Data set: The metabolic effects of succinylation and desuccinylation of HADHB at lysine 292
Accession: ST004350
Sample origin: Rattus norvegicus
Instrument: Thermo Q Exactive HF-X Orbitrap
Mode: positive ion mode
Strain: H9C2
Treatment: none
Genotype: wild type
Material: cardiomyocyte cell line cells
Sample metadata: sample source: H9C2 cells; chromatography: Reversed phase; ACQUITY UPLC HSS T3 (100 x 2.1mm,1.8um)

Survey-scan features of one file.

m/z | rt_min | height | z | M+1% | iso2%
141.983 | 6.07 | 1.6e6 | - | - | -
278.175 | 6.07 | 1.6e6 | - | - | -
211.170 | 6.07 | 1.5e6 | - | - | -
171.138 | 6.07 | 1.2e6 | - | - | -
99.045 | 6.07 | 8.1e5 | - | - | -
177.164 | 6.07 | 7.3e5 | - | - | -
152.016 | 6.08 | 1.1e6 | - | - | -
153.077 | 6.09 | 1.2e6 | - | - | -
305.288 | 6.09 | 1.0e6 | - | - | -
121.029 | 6.09 | 1.0e6 | - | - | -
280.263 | 6.10 | 7.1e6 | 1 | 16 | -
298.273 | 6.10 | 7.1e6 | 1 | 23 | -
115.087 | 6.10 | 2.2e6 | - | - | -
269.175 | 6.10 | 1.3e6 | - | - | -
430.195 | 6.10 | 1.1e6 | - | - | -
184.170 | 6.10 | 7.9e5 | - | - | -
759.577 | 6.12 | 8.0e6 | - | - | -
447.203 | 6.12 | 3.0e6 | - | - | -
258.206 | 6.12 | 1.6e6 | - | - | -
265.179 | 6.12 | 1.5e6 | - | - | -
224.128 | 6.12 | 1.2e6 | - | - | -
577.523 | 6.12 | 1.2e6 | - | - | -
143.107 | 6.12 | 9.6e5 | - | - | -
179.143 | 6.12 | 9.4e5 | - | - | -
93.141 | 6.12 | 8.2e5 | - | - | -
165.091 | 6.12 | 8.1e5 | - | - | -
200.238 | 6.13 | 1.5e6 | - | - | -
454.292 | 6.13 | 1.2e6 | - | - | -
229.180 | 6.13 | 1.1e6 | - | - | -
132.066 | 6.13 | 9.8e5 | - | - | -
400.764 | 6.13 | 8.4e5 | - | - | -
217.121 | 6.14 | 7.7e6 | 1 | 12 | -
192.138 | 6.14 | 6.7e6 | 1 | 15 | -
242.211 | 6.14 | 1.4e6 | - | - | -
226.181 | 6.14 | 1.3e6 | - | - | -
299.306 | 6.14 | 1.3e6 | - | - | -
301.083 | 6.15 | 6.3e6 | - | - | -
123.117 | 6.15 | 6.1e6 | - | - | -
169.122 | 6.15 | 3.7e6 | - | - | -
303.081 | 6.15 | 1.9e6 | - | - | -
602.445 | 6.15 | 1.1e6 | - | - | -
498.282 | 6.15 | 1.1e6 | - | - | -
177.091 | 6.15 | 9.9e5 | - | - | -
307.189 | 6.15 | 8.9e5 | - | - | -
110.025 | 6.15 | 7.8e5 | - | - | -
475.238 | 6.17 | 5.2e6 | - | - | -
267.195 | 6.17 | 3.6e6 | - | - | -
286.274 | 6.17 | 3.3e6 | - | - | -
213.148 | 6.17 | 1.4e6 | - | - | -
151.075 | 6.17 | 1.1e6 | - | - | -
285.206 | 6.17 | 9.7e5 | - | - | -
95.044 | 6.17 | 8.8e5 | - | - | -
381.313 | 6.17 | 7.4e5 | - | - | -
177.055 | 6.18 | 1.9e6 | - | - | -
466.292 | 6.18 | 1.8e6 | - | - | -
770.571 | 6.18 | 1.7e6 | - | - | -
239.201 | 6.18 | 1.1e6 | - | - | -
370.355 | 6.18 | 9.7e5 | - | - | -
222.149 | 6.18 | 7.3e5 | - | - | -
402.241 | 6.19 | 7.9e6 | 1 | 32 | -
453.188 | 6.19 | 3.5e6 | - | - | -
268.263 | 6.19 | 2.5e6 | - | - | -
315.143 | 6.19 | 2.4e6 | - | - | -
223.096 | 6.19 | 2.0e6 | - | - | -
625.517 | 6.19 | 1.9e6 | - | - | -
413.194 | 6.19 | 1.9e6 | - | - | -
146.096 | 6.19 | 1.4e6 | - | - | -
228.269 | 6.19 | 1.4e6 | - | - | -
183.080 | 6.19 | 1.2e6 | - | - | -
583.325 | 6.19 | 9.3e5 | - | - | -
448.231 | 6.20 | 8.4e6 | 1 | 30 | -
544.251 | 6.20 | 1.3e6 | - | - | -
127.076 | 6.20 | 1.3e6 | - | - | -
438.299 | 6.20 | 1.1e6 | - | - | -
292.103 | 6.20 | 1.0e6 | - | - | -
122.060 | 6.20 | 9.4e5 | - | - | -
275.161 | 6.22 | 6.1e6 | - | - | -
217.159 | 6.22 | 5.1e6 | - | - | -
113.060 | 6.22 | 4.3e6 | - | - | -
369.353 | 6.22 | 3.8e6 | - | - | -
275.186 | 6.22 | 3.3e6 | - | - | -
731.545 | 6.22 | 2.8e6 | - | - | -
341.305 | 6.22 | 2.6e6 | - | - | -
291.159 | 6.22 | 2.3e6 | - | - | -
432.239 | 6.22 | 2.2e6 | - | - | -
137.096 | 6.22 | 1.7e6 | - | - | -
460.270 | 6.22 | 1.7e6 | - | - | -
249.112 | 6.22 | 1.7e6 | - | - | -
219.138 | 6.22 | 1.5e6 | - | - | -
159.117 | 6.22 | 1.5e6 | - | - | -
137.132 | 6.22 | 1.4e6 | - | - | -
175.112 | 6.22 | 1.2e6 | - | - | -
227.165 | 6.22 | 1.1e6 | - | - | -
284.295 | 6.22 | 1.0e6 | - | - | -
401.342 | 6.22 | 9.0e5 | - | - | -
757.626 | 6.22 | 8.4e5 | - | - | -
761.503 | 6.22 | 7.6e5 | - | - | -
526.317 | 6.23 | 8.4e6 | - | - | -
338.176 | 6.23 | 1.8e6 | - | - | -
249.185 | 6.23 | 1.2e6 | - | - | -
275.240 | 6.23 | 9.4e5 | - | - | -
96.922 | 6.24 | 8.7e5 | - | - | -
787.684 | 6.24 | 7.8e5 | - | - | -
339.176 | 6.24 | 7.6e5 | - | - | -
274.184 | 6.25 | 5.7e6 | - | - | -
346.332 | 6.25 | 4.4e6 | 1 | 25 | -
768.590 | 6.25 | 4.3e6 | - | - | -
311.186 | 6.25 | 1.8e6 | - | - | -
99.045 | 6.25 | 9.4e5 | - | - | -
286.311 | 6.27 | 3.9e6 | - | - | -
372.243 | 6.27 | 3.5e6 | 1 | 39 | -
749.598 | 6.27 | 1.1e6 | - | - | -
285.089 | 6.27 | 1.0e6 | - | - | -
797.590 | 6.27 | 9.5e5 | - | - | -
142.123 | 6.27 | 9.0e5 | - | - | -
231.138 | 6.28 | 6.2e6 | - | - | -
252.997 | 6.28 | 2.8e6 | - | - | -
211.086 | 6.28 | 1.2e6 | - | - | -
609.523 | 6.28 | 9.9e5 | - | - | -
155.107 | 6.28 | 9.5e5 | - | - | -
747.565 | 6.29 | 6.3e6 | - | - | -
251.000 | 6.29 | 4.1e6 | - | - | -
249.149 | 6.29 | 3.6e6 | - | - | -
339.290 | 6.29 | 2.7e6 | - | - | -
235.133 | 6.29 | 2.2e6 | - | - | -
438.352 | 6.29 | 2.0e6 | - | - | -
143.107 | 6.29 | 1.1e6 | - | - | -
205.159 | 6.29 | 9.5e5 | - | - | -
744.556 | 6.30 | 4.5e6 | - | - | -
147.081 | 6.30 | 4.0e6 | - | - | -
255.195 | 6.30 | 3.6e6 | - | - | -
242.284 | 6.30 | 3.4e6 | - | - | -
362.307 | 6.30 | 1.4e6 | - | - | -
338.341 | 6.30 | 1.2e6 | - | - | -
292.102 | 6.30 | 9.3e5 | - | - | -
703.652 | 6.30 | 8.9e5 | - | - | -
212.201 | 6.32 | 3.1e6 | - | - | -
174.992 | 6.32 | 1.4e6 | - | - | -
371.326 | 6.32 | 1.3e6 | - | - | -
272.223 | 6.32 | 1.1e6 | - | - | -
265.179 | 6.32 | 1.1e6 | - | - | -
186.076 | 6.32 | 9.1e5 | - | - | -
258.279 | 6.33 | 5.1e6 | - | - | -
229.086 | 6.33 | 4.8e6 | - | - | -
780.544 | 6.33 | 3.3e6 | - | - | -
193.123 | 6.33 | 1.3e6 | - | - | -
358.253 | 6.33 | 1.3e6 | - | - | -
583.325 | 6.33 | 1.1e6 | - | - | -
319.093 | 6.33 | 9.6e5 | - | - | -
298.137 | 6.34 | 7.2e6 | - | - | -
219.138 | 6.34 | 3.9e6 | - | - | -
315.143 | 6.34 | 1.2e6 | - | - | -
213.148 | 6.34 | 9.0e5 | - | - | -
448.232 | 6.36 | 7.0e6 | 1 | 31 | -
195.138 | 6.36 | 4.9e6 | - | - | -
426.261 | 6.36 | 3.2e6 | - | - | -
279.123 | 6.36 | 2.9e6 | - | - | -
387.193 | 6.36 | 2.3e6 | - | - | -
343.285 | 6.36 | 2.0e6 | - | - | -
814.615 | 6.36 | 1.6e6 | - | - | -
77.540 | 6.36 | 1.5e6 | - | - | -
113.096 | 6.36 | 1.1e6 | - | - | -
718.573 | 6.37 | 9.5e6 | - | - | -
251.146 | 6.37 | 4.8e6 | - | - | -
544.340 | 6.37 | 2.5e6 | - | - | -
527.317 | 6.37 | 2.2e6 | - | - | -
413.195 | 6.37 | 1.5e6 | - | - | -
715.573 | 6.37 | 1.4e6 | - | - | -
790.552 | 6.37 | 1.3e6 | - | - | -
775.533 | 6.37 | 1.3e6 | - | - | -
331.094 | 6.38 | 9.2e6 | - | - | -
768.579 | 6.38 | 7.3e6 | - | - | -
490.290 | 6.38 | 3.2e6 | - | - | -
359.259 | 6.38 | 2.8e6 | - | - | -
274.145 | 6.38 | 2.7e6 | - | - | -
161.060 | 6.38 | 2.6e6 | - | - | -
146.096 | 6.38 | 1.6e6 | - | - | -
295.260 | 6.38 | 1.4e6 | - | - | -
494.360 | 6.38 | 1.3e6 | - | - | -
117.074 | 6.38 | 1.3e6 | - | - | -
81.617 | 6.38 | 1.1e6 | - | - | -
299.149 | 6.39 | 8.1e6 | - | - | -
118.065 | 6.39 | 8.1e6 | 1 | 15 | -
105.070 | 6.39 | 7.3e6 | - | - | -
492.306 | 6.39 | 6.7e6 | 1 | 21 | -
115.054 | 6.39 | 5.7e6 | - | - | -
714.494 | 6.39 | 5.7e6 | - | - | -
117.070 | 6.39 | 5.1e6 | - | - | -
338.196 | 6.39 | 4.3e6 | - | - | -
103.800 | 6.39 | 4.2e6 | - | - | -
132.081 | 6.39 | 3.3e6 | - | - | -
103.805 | 6.39 | 3.0e6 | - | - | -
295.118 | 6.39 | 2.4e6 | - | - | -
256.299 | 6.39 | 2.4e6 | - | - | -
239.106 | 6.39 | 2.0e6 | - | - | -
104.062 | 6.39 | 2.0e6 | - | - | -
106.065 | 6.39 | 1.8e6 | - | - | -
108.057 | 6.39 | 1.7e6 | - | - | -
104.055 | 6.39 | 1.2e6 | - | - | -
764.535 | 6.39 | 1.0e6 | - | - | -
